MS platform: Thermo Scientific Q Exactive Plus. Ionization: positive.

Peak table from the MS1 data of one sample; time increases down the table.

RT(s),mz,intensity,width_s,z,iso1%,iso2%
314,347.218,1.3e6,6,1,18,-
314,356.192,1.2e6,4,1,15,-
314,333.116,8.6e5,4,-,-,-
315,298.222,3.9e6,7,1,15,-
315,310.679,3.6e6,13,2,31,-
315,270.191,2.8e6,6,1,11,-
315,247.108,7.2e5,6,1,15,-
317,551.256,8.4e5,4,1,26,-
318,245.186,4.5e6,5,1,14,-
318,391.705,9.4e5,11,1,9,-
320,208.061,2.9e6,4,1,11,-
320,480.219,1.9e6,4,1,20,-
320,300.156,1.5e6,4,1,13,-
320,301.176,1.0e6,5,1,16,-
320,162.055,8.4e5,4,-,-,-
321,564.288,3.0e6,3,1,22,5
321,246.170,1.3e6,6,1,11,-
323,372.186,5.9e5,12,1,18,-
324,88.076,2.7e6,3,-,-,-
324,295.165,2.7e6,4,1,17,-
325,217.097,3.0e6,4,1,11,-
325,490.276,1.5e6,17,1,24,-
326,323.170,1.1e6,4,1,17,-
328,291.152,1.4e6,4,2,25,-
328,223.154,7.8e5,6,-,-,-
329,349.183,1.5e6,4,1,18,-
329,358.198,1.3e6,9,1,18,-
329,289.212,1.1e6,5,1,18,-
329,250.658,1.1e6,7,2,21,-
330,335.663,8.8e5,3,2,33,-
330,276.181,5.9e5,4,-,-,-
331,300.156,1.1e6,5,1,15,-
331,404.249,1.3e6,9,1,18,-
331,632.271,7.7e5,4,1,30,-
333,88.076,2.9e6,27,-,-,-
333,265.155,1.1e6,4,1,15,-
335,360.176,7.4e5,4,1,18,-
336,245.186,4.6e6,4,1,12,-
336,341.181,4.3e6,4,1,14,-
336,363.163,9.0e5,4,1,14,-
336,153.139,3.1e6,4,1,9,-
336,197.128,1.8e6,4,1,9,-
336,136.112,1.3e6,4,1,8,-
338,353.171,1.4e6,4,1,18,-
339,462.244,4.4e6,4,1,21,4
340,361.233,2.7e6,5,1,17,2
341,284.170,5.0e6,4,1,11,2
341,312.202,2.7e6,4,1,13,-
341,267.144,2.3e6,4,1,11,2
341,158.097,1.2e6,5,1,11,-
342,372.186,1.6e6,3,1,16,-
342,318.191,8.3e5,4,1,13,-
342,214.086,7.7e5,5,1,12,-
342,400.218,7.6e5,3,1,19,-
343,336.155,9.8e5,3,2,31,-
343,297.191,3.1e6,6,1,12,-
343,342.249,2.3e6,5,1,15,-
343,442.197,6.2e5,4,1,28,-
344,277.158,6.2e5,4,-,-,-
345,377.228,1.7e6,9,1,17,3
346,289.212,9.9e5,5,1,14,-
350,298.150,3.9e6,4,1,11,-
350,326.181,1.4e6,4,1,16,-
350,367.196,1.1e6,3,1,14,-
350,334.140,7.8e5,3,1,17,-
350,361.233,1.5e6,6,1,19,-
350,202.139,1.0e6,3,2,26,-
350,250.155,9.9e5,4,1,12,-
350,193.144,9.6e5,5,1,9,-
351,276.181,1.2e6,5,1,14,-
351,448.275,1.1e6,9,1,21,-
352,393.210,1.3e6,4,1,15,-
352,342.202,7.5e5,6,1,15,-
352,853.183,7.3e5,3,-,-,-
352,852.782,6.4e5,3,-,-,-
354,88.076,3.0e6,10,-,-,-
354,506.192,2.1e6,4,1,28,5
354,100.076,1.5e6,220,-,-,-
354,508.250,1.4e6,3,1,24,5
354,425.192,9.6e5,8,1,20,-
355,377.146,2.8e6,4,1,17,3
357,393.223,8.6e5,4,1,16,-
357,201.131,6.2e5,3,-,-,-
357,304.166,6.0e5,4,-,-,-
358,430.264,5.0e6,3,1,19,-
358,385.207,2.8e6,4,1,17,-
358,407.189,7.6e5,3,-,-,-
359,312.192,2.4e6,3,1,16,-
360,269.175,4.5e6,4,1,15,-
360,450.244,3.2e6,6,1,21,4
360,429.206,5.9e5,4,1,20,-
361,245.186,4.2e6,3,1,11,-
361,245.096,1.2e6,3,1,11,-
361,215.107,1.1e6,4,2,22,-
361,317.207,9.0e5,7,1,15,-
362,171.590,1.7e6,4,2,14,-
362,431.221,1.5e6,4,1,23,-
362,391.207,9.8e5,4,1,19,-
362,314.208,6.7e5,4,-,-,-
363,216.114,2.3e6,4,2,22,-
